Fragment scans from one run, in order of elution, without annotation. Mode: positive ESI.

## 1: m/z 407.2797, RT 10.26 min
369.2623 999
109.1015 683
237.1119 578
407.2774 398
81.0701 396
95.0857 393
121.1012 352
133.1016 339
93.0702 329
107.0857 316
119.0858 310
109.0649 294
123.0805 272
105.0702 272
95.0491 254
159.1171 248
219.1021 234
135.0806 226
123.1171 220
147.1171 212
131.0859 212
83.0858 211
171.1174 206
83.0494 202
175.1124 198
173.1335 190
157.1012 189
151.1121 184

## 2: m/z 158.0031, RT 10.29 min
125.0027 999
97.0078 440
106.9921 370
78.9973 71
148.0187 60
130.0081 33
120.0237 26

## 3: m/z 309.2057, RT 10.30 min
221.1177 999
115.0392 969
85.0286 799
175.1121 342
253.1437 230
193.1225 167
87.0443 135
309.2088 134
203.1069 125
161.0963 120
133.1013 101
133.0650 97
165.0551 87
291.1376 80
179.1070 55
277.1796 49
137.0599 47
147.1172 36
119.0858 34
83.0859 34
121.1013 34
137.0966 26
249.1863 26
197.0808 24
95.0858 23
259.1689 22
157.1013 21
235.1323 20

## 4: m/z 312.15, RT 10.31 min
289.1376 999
271.1291 342
233.0768 257
215.0661 170
312.1458 156
280.1593 126
266.1380 112
271.1657 100
95.0854 90
284.1725 84
248.1281 73
279.1565 36
266.1628 35
123.1164 33
107.0855 33
81.0701 31
119.0856 30
271.2072 29
134.0715 29
109.1013 29
97.1014 28
83.0855 28
224.1149 28
203.1052 25
191.2083 22
105.0693 21

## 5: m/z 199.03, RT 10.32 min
125.0027 999
158.0032 443
106.9921 402
176.0137 295
97.0078 184
148.0187 54
78.9973 36
130.0080 33

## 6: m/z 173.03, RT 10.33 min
150.0143 999
122.0193 656
132.0037 219
99.0034 118
173.0303 65
145.0354 35
97.0077 26

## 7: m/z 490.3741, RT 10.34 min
104.1071 999
490.3779 933
132.1021 201
86.0966 38

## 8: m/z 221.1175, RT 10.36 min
161.0963 999
165.0547 671
179.1067 580
221.1175 506
175.1119 231
203.1067 187
137.0598 131
133.1012 37
193.1223 34
105.0699 25

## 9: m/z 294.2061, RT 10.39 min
221.1178 999
203.1070 414
161.0964 335
165.0550 181
175.1121 90
179.1070 78
277.1800 30

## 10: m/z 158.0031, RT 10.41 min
125.0027 999
97.0078 445
106.9921 380
78.9973 72
148.0187 62
130.0081 35
120.0238 26
158.0032 20

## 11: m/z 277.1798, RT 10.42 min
161.0965 999
203.1070 738
221.1178 497
235.1697 355
277.1800 317
175.1122 256
165.0550 227
179.1071 191
236.1731 102
219.1385 90
163.0758 80
107.0858 47
133.1011 46
121.1012 43
161.0605 40
95.0857 39
105.0700 38
135.0806 37
93.0701 36
217.1594 34
135.1170 34
81.0701 33
259.2046 31
137.0600 29
147.0443 29
121.0651 28
119.0857 27
157.1015 26

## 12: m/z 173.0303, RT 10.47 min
150.0144 999
122.0194 660
132.0037 204
99.0034 112
173.0304 68
145.0354 35
97.0078 25

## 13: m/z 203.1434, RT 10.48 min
203.1435 999
185.1328 286
170.1093 110
157.1016 59
161.0964 56
133.1014 29
119.0857 27
161.1328 26
159.1172 25
145.1014 16
143.0858 15
175.1122 13
105.0701 9
156.0937 9
147.1166 7

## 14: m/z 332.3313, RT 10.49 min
332.3315 999
91.0544 391
240.2689 254

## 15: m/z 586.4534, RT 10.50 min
89.0599 999
85.1014 293
133.0861 274
229.2166 171
131.1068 149
177.1124 122
87.0443 75
283.1750 73
273.2425 68
447.3466 50
185.1904 48
83.0858 43
141.1637 33
239.1494 33
99.1170 30
107.0702 27
87.0806 27
117.0915 26
569.4277 24
287.2592 22
147.1020 20

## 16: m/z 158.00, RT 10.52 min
125.0027 999
97.0078 430
106.9921 366
148.0187 64
78.9973 63
130.0080 35
120.0238 26
158.0031 22

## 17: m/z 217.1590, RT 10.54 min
217.1593 999
199.1485 186
184.1250 155
133.1014 53
171.1171 49
175.1485 40
175.1121 28
157.1016 28
166.0294 24
161.0966 23
159.1172 21
80.9482 18
119.0859 18
176.0140 17
174.1040 13
147.0808 12
147.1172 9
148.0186 9
173.1329 9
143.0855 8
170.1092 8
133.0650 7
169.1013 6
194.0244 6
105.0701 6
156.0937 6
131.0856 5

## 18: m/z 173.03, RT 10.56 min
150.0145 999
122.0194 647
132.0038 202
99.0034 110
173.0305 72
145.0355 38
97.0078 27

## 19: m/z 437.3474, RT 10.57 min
89.0599 999
85.1014 845
87.0806 261
133.0861 255
195.1231 157
177.1124 156
103.0755 152
141.1638 89
185.1904 88
243.2323 85
99.1170 78
83.0858 66
87.0442 46
131.1069 38
81.0702 38
229.2165 36
107.0703 36
209.0774 33
109.1015 33
97.1014 33
95.0858 28
93.0700 27
119.0856 23

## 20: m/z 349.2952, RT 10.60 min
89.0599 999
85.1014 629
87.0807 112
103.0755 107
131.1069 95
87.0443 91
83.0858 82
229.2166 52
99.1170 49
243.2321 46
147.1018 45
141.1639 44
185.1903 43
261.1099 42
133.0862 35
107.0704 34
287.2581 29
97.1013 27
349.2957 26

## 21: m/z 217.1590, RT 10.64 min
217.1592 999
171.1171 192
199.1484 156
157.1015 56
161.0964 35
170.1092 30
184.1250 30
173.1328 29
159.1172 29
133.1013 28
175.1484 23
119.0857 20
143.0857 18
156.0937 14
175.1122 13
145.1014 7
131.0856 5

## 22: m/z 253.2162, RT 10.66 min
221.1905 999
253.2165 732
123.0806 498
137.0964 461
109.0650 371
95.0857 287
151.1121 282
109.1014 270
81.0702 223
203.1799 195
107.0857 174
193.1954 162
147.1171 156
121.1014 155
123.1170 139
119.0857 135
163.1487 119
125.0964 118
235.2060 111
177.1643 104
97.1014 94
93.0702 91
105.0701 87
133.1014 78
165.1278 77
179.1434 76
179.1798 67
161.1327 62

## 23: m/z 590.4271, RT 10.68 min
89.0599 999
133.0862 714
291.2320 437
121.0650 265
247.2060 260
177.1127 228
85.1014 214
573.4021 167
165.0914 162
87.0443 147
147.0807 130
335.2582 91
149.0965 90
447.2606 86
209.1176 80
447.3499 61
135.0807 59
163.1117 55
131.0707 52
191.1073 51
93.0699 42
221.1382 32
273.2215 31
317.2491 30
211.1323 29
235.1336 27
193.1227 27
107.0705 27

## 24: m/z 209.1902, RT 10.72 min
209.1902 999
111.0805 474
95.0856 104
97.0649 70
93.0700 52
113.0961 52
85.1013 45
107.0856 44
153.1275 31
81.0701 28
83.0857 28
135.1168 24
109.1013 22
121.1012 21
97.1012 16
125.0962 15
79.0544 12
191.1797 10
83.0493 10

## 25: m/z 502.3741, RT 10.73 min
89.0599 999
133.0861 708
121.0650 589
359.2068 548
165.0913 432
291.2319 359
485.3481 268
85.1014 237
177.1126 204
209.1180 163
247.2057 160
149.0960 140
147.0804 137
135.0805 105
447.3466 98
93.0700 91
87.0442 91
163.1125 81
271.1538 56
119.0858 50
461.3032 45
91.0544 43
315.1820 27
119.0493 26
105.0700 24
335.2578 23
107.0857 22
191.1071 22

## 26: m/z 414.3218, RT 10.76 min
271.1541 999
121.0650 882
89.0599 589
165.0913 557
133.0861 342
396.4212 206
85.1014 196
397.2950 134
209.1177 132
93.0700 104
177.1124 90
291.2321 86
147.0807 85
183.1016 62
95.0495 46
135.0804 44
149.0967 43
227.1276 41
366.4105 41
95.0858 38
91.0544 35
378.4096 33
81.0701 30
247.2056 28
119.0494 25

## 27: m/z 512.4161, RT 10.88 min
89.0599 999
133.0861 567
177.1124 183
85.1014 170
495.3897 124
327.2016 84
257.2478 77
117.0912 56
301.2734 47
97.1014 47
447.3479 42
87.0443 31
107.0705 30
111.1170 29
221.1388 29
99.1169 28
213.2215 27
239.1494 23
283.1753 22

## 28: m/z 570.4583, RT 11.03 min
89.0599 999
133.0860 566
85.1014 315
177.1121 216
87.0442 89
283.1751 88
87.0807 86
271.2634 74
257.2474 48
111.1172 44
227.2019 41
447.3490 41
371.2273 39
239.1495 35
103.0755 31
131.1071 29
223.0642 29
299.0612 28
221.1389 24
76.0396 24
553.4261 23
97.1015 23
90.0549 23
502.2678 23
449.0397 23
448.3500 22
225.0425 22
81.0702 22

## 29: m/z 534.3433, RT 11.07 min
237.1125 999
209.1176 833
517.3170 309
461.2542 239
293.1748 222
181.0498 78
153.0548 60
191.1069 45
219.1021 38
447.3476 25
111.0444 24
207.1387 24
179.1431 24
265.1797 23
181.1221 21

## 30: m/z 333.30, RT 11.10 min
89.0599 999
85.1014 361
87.0443 86
131.1067 60
103.0756 59
97.1014 49
83.0857 44
107.0706 42
111.1170 39
147.1019 37
87.0807 36
151.0970 24
161.0426 22
99.1169 22

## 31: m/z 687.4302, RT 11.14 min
687.4313 999
469.2789 197
459.2227 152
224.0681 50
356.0648 47
467.8006 46
672.8327 45
189.0262 42
354.9645 41
201.2547 40
150.1474 36
114.0480 33

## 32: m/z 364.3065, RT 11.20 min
117.0548 999
179.0919 191
85.1013 118
89.0599 78
103.0756 72
347.2813 32
107.0703 31
87.0442 31
119.0708 24
151.0968 20

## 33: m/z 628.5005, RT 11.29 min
89.0599 999
133.0861 585
85.1014 189
177.1124 186
117.0912 93
611.4731 70
285.2786 64
87.0442 58
97.1015 52
415.2538 45
447.3475 42
83.0854 37
329.3047 33
111.1171 32
221.1395 29
628.5010 26
107.0704 25

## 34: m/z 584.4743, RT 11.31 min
89.0599 999
133.0861 512
177.1125 188
85.1014 148
567.4483 115
87.0443 65
117.0909 64
285.2775 62
97.1013 50
329.3045 48
447.3481 44
111.1170 39
371.2290 37
83.0858 35
283.1761 30
221.1397 30
584.4767 27
107.0703 22

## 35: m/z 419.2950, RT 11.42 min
401.2848 999
419.2944 596
109.1014 282
95.0857 251
81.0702 220
235.1126 195
105.0701 186
83.0859 163
261.1278 138
221.1333 110
209.1329 102
263.1441 101
121.1014 96
155.0860 96
261.1635 94
97.1013 85
235.1479 84
207.1172 84
357.2597 81
157.1013 78
107.0858 78
371.9908 76
193.1014 75
169.1014 72
247.1496 71
195.1176 46
109.0650 43
151.1486 42

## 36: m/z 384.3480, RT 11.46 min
338.3420 999
321.3154 334
97.1014 236
303.3044 230
83.0858 190
95.0857 156
114.0915 142
81.0701 135
149.1329 130
135.1171 126
121.1014 112
109.1012 112
111.1169 100
100.0756 86
97.0649 73
123.1170 68
85.1014 63
163.1481 62
93.0700 62
107.0858 60
111.0806 59
128.1071 52
92.0525 47
156.1392 28
125.0962 27
177.1643 27
212.2015 23
142.1236 22

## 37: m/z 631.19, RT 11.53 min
91.0575 999
358.0692 669
357.0691 640
356.0712 596
223.0644 424
355.0713 329
286.0095 320
374.1011 302
301.0595 278
287.0068 264
224.0651 262
285.0084 252
300.0603 245
225.0617 243
362.0267 229
299.0605 219
372.1049 205
360.0299 200
225.0437 196
361.0273 195
288.0074 189
373.1039 176
376.0797 176
93.0544 173
302.0589 160
375.0797 158
167.0560 152
226.0437 140

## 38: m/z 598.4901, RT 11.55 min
89.0599 999
133.0862 542
177.1126 213
85.1014 178
581.4624 105
117.0912 73
299.2940 62
371.2290 59
87.0442 57
226.9514 57
97.1013 54
447.3471 46
343.3223 45
111.1170 25
158.9643 24
83.0859 23
99.1170 21

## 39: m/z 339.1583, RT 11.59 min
339.1575 999
142.9388 747
95.0851 16

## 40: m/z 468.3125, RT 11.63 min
144.0093 999
397.2756 386
468.3127 275
94.0265 214

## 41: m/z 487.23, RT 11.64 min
487.2322 999
455.3500 124
142.9389 78
367.2828 46
407.2747 23

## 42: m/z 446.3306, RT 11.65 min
105.0007 999
97.1013 340
85.1013 293
122.0272 217
111.1171 207
83.0857 187
104.0167 167
89.0057 131
125.1326 91
429.3046 89
107.0163 39
77.0058 32
176.0389 28
357.2846 25
123.0115 23
100.8630 21

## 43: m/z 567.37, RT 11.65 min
277.1775 999
226.9520 928
90.9768 563
158.9644 539
327.1606 408
567.3707 311
362.9273 40
262.9745 26
283.9405 25
371.1670 24
260.1991 24
277.1094 21

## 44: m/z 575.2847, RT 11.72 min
575.2852 999
371.1638 141
455.3355 119
495.3278 35
439.1508 33
142.9389 26
239.0863 8
471.3310 6
265.1014 5

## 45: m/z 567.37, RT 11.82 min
277.1774 999
226.9520 634
158.9644 389
90.9768 339
327.1607 318
362.9271 55
313.1806 51
144.9934 37
183.1750 24

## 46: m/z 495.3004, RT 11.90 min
422.5146 999
171.7919 875
177.1872 860
123.0497 852
90.9771 848

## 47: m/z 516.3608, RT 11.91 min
361.1935 999
417.2561 495
473.3184 346
226.9519 340
305.1299 328
90.9768 292
158.9642 273
107.9669 195
249.0680 185
243.9425 137
456.3388 42

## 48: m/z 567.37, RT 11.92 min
277.1775 999
226.9520 779
158.9644 501
90.9768 417
327.1609 229
567.3707 179
362.9277 52
313.1813 46
80.9481 43
363.2051 32

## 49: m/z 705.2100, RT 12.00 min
91.0575 999
357.0678 616
358.0699 596
356.0714 580
361.0276 520
300.0622 377
355.0719 368
360.0307 357
223.0648 350
167.0554 336
301.0591 322
359.0283 312
299.0597 310
362.0267 307
287.0070 278
286.0096 268
432.0874 260
285.0093 260
430.0911 259
224.0641 225
225.0621 212
302.0598 211
225.0428 188
431.0887 181
373.1014 175
372.1029 159
374.0948 151
92.0571 141

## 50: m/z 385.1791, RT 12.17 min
385.1791 999
266.7821 30
204.7835 27

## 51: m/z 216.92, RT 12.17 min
80.9481 999
90.9768 276
107.9670 30

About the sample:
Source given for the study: Pseudonitzschia
MS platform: Q-Exactive
Study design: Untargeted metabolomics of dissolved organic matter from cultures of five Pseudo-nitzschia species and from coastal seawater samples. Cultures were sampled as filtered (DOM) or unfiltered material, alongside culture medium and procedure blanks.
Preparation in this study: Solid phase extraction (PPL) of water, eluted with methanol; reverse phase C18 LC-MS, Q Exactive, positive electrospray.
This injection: setting: coastal seawater site; extract: unfiltered; material: coastal seawater dissolved organic matter
Dataset: Pseudonitzschia Metabolomes
Accession: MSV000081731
